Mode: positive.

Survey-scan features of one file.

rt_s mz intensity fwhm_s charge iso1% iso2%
367 223.987 1.1e1 5 - - -
368 153.126 1.2e1 12 - - -
370 156.967 2.1e1 15 - - -
370 256.851 1.1e1 7 - - -
370 171.979 9.1e0 9 - - -
371 179.068 1.1e1 18 - - -
371 441.764 9.9e0 12 - - -
371 293.882 9.9e0 10 - - -
372 161.970 1.1e1 14 - - -
372 308.888 6.1e0 10 - - -
373 133.932 6.1e0 14 - - -
374 383.027 2.2e1 6 - - -
374 281.050 1.5e1 13 - - -
374 484.072 1.4e1 7 - - -
374 223.057 8.8e0 6 - - -
375 112.959 2.5e1 22 - - -
375 697.103 1.3e1 4 - - -
375 183.928 1.3e1 9 - - -
377 156.994 1.3e1 11 - - -
377 250.868 1.1e1 8 - - -
377 391.276 1.1e1 12 - - -
377 144.962 1.0e1 8 - - -
378 181.924 2.0e1 8 - - -
378 245.879 1.3e1 8 - - -
378 263.880 1.1e1 9 - - -
380 135.970 2.5e1 29 - - -
380 300.862 1.9e1 7 - - -
382 243.882 2.2e1 14 - - -
383 158.002 1.7e1 20 - - -
383 201.005 1.1e1 13 - - -
384 178.989 2.5e1 83 - - -
384 183.922 1.4e1 11 - - -
384 109.515 1.0e1 20 - - -
384 211.929 6.1e0 10 - - -
385 185.927 1.8e1 7 - - -
385 159.968 1.4e1 14 - - -
385 118.958 1.2e1 9 - - -
385 306.895 1.0e1 6 - - -
386 184.924 2.4e1 15 - - -
386 119.958 1.7e1 5 - - -
